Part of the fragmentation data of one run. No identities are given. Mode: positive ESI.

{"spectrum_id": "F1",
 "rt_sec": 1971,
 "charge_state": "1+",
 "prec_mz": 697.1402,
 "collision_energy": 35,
 "moz": [260.0806, 299.1700, 330.0351, 335.0267, 345.0611, 353.0778],
 "intensity": [93, 20, 140, 21, 999, 121]}

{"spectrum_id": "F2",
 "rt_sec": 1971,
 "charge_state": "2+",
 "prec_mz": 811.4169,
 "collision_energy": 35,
 "moz": [666.0297, 666.9207, 679.7598, 680.4429, 722.6362, 727.7115, 736.2465, 736.9557, 787.8395, 788.5152, 793.1234, 994.3344, 1065.3435, 1066.4169, 1164.4390, 1165.4792, 1221.4685, 1222.4978],
 "intensity": [323, 73, 435, 685, 247, 70, 584, 999, 102, 183, 82, 63, 115, 102, 242, 217, 129, 108]}

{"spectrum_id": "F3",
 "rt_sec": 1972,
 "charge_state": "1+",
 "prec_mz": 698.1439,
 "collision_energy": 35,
 "moz": [260.0982, 299.0770, 330.0714, 331.0824, 335.0338, 345.1085, 346.0928, 353.0276, 354.1436],
 "intensity": [91, 21, 146, 27, 24, 999, 173, 133, 21]}

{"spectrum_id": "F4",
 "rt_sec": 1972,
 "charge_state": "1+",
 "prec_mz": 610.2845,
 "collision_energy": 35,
 "moz": [174.1956, 195.1195, 224.1981, 236.2516, 336.2067, 365.2259, 366.2614, 368.1549, 397.1786, 398.2224, 436.0828, 437.2695, 448.1643, 449.1407, 577.1884, 578.2005, 591.2666, 592.2870],
 "intensity": [25, 170, 28, 85, 33, 148, 51, 127, 979, 266, 136, 36, 999, 234, 249, 78, 25, 30]}

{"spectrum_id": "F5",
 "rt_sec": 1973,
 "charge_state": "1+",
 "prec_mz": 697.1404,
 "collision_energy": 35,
 "moz": [260.0498, 299.1577, 330.1280, 335.1083, 345.1046, 353.0635],
 "intensity": [84, 23, 131, 20, 999, 107]}

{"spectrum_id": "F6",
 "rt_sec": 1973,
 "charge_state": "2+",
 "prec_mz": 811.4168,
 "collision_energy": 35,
 "moz": [665.7822, 666.5111, 680.0894, 681.0010, 722.6763, 727.9110, 736.6163, 737.4650, 788.1227, 793.1568, 1065.3750, 1066.4055, 1164.4487, 1165.4258, 1166.4929, 1221.4983, 1222.4417, 1223.4136],
 "intensity": [105, 157, 606, 119, 199, 67, 999, 179, 145, 65, 105, 62, 187, 174, 41, 114, 102, 45]}

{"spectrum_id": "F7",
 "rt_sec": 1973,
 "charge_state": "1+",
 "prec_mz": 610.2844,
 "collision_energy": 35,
 "moz": [174.2166, 195.1042, 224.1215, 236.1446, 365.1987, 366.1723, 368.2003, 397.1970, 398.1927, 404.2191, 434.2742, 436.0779, 437.1893, 448.1733, 449.2704, 577.2271, 578.2289, 592.2037],
 "intensity": [28, 155, 30, 88, 120, 41, 126, 979, 217, 27, 38, 138, 27, 999, 283, 234, 96, 34]}

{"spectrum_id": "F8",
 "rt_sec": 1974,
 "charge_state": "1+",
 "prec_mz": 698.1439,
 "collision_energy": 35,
 "moz": [260.1037, 261.1425, 330.0989, 331.1691, 335.0720, 345.0808, 346.0950, 352.9947, 354.0756],
 "intensity": [106, 44, 159, 65, 29, 999, 479, 136, 57]}

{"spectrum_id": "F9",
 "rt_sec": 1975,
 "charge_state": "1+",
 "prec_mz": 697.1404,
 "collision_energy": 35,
 "moz": [260.0759, 299.0830, 329.9861, 335.1663, 345.1108, 353.0510],
 "intensity": [96, 22, 151, 21, 999, 134]}

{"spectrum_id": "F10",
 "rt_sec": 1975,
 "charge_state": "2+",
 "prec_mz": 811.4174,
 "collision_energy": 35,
 "moz": [665.8384, 666.5065, 679.8044, 680.4760, 722.5508, 727.6973, 736.5599, 737.4578, 787.8359, 788.5623, 793.0423, 793.8920, 1065.3424, 1066.3947, 1164.4210, 1165.5305, 1221.4785, 1222.4497],
 "intensity": [126, 156, 383, 436, 197, 65, 999, 158, 89, 80, 62, 58, 86, 77, 214, 159, 116, 86]}

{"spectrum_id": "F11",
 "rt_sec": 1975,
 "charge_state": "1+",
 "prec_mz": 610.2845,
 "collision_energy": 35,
 "moz": [174.1585, 195.0734, 236.1566, 348.2647, 365.1402, 366.1702, 368.1849, 369.2931, 397.2196, 398.2287, 434.2070, 436.1179, 448.2244, 449.1899, 577.2355, 578.2435, 591.2015, 592.2108],
 "intensity": [43, 167, 104, 22, 138, 49, 101, 24, 988, 217, 30, 147, 999, 248, 218, 79, 25, 35]}

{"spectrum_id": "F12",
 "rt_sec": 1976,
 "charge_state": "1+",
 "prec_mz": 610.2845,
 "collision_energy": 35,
 "moz": [174.1091, 195.1282, 224.1313, 236.1670, 365.2302, 366.2667, 368.1379, 369.1802, 397.2057, 398.1884, 434.2131, 436.1744, 437.2407, 448.1674, 449.1538, 577.1899, 578.2932, 592.2335],
 "intensity": [39, 168, 25, 97, 136, 51, 130, 35, 999, 254, 25, 116, 30, 963, 228, 225, 97, 29]}

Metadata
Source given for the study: Spinacia oleracea
Acquired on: LTQ-FT (Thermo Fisher Scientific)
This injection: organism: Spinacia oleracea; tissue: leaf; cultivar: Wasesaradaakari; treatment: UV cut film
Repository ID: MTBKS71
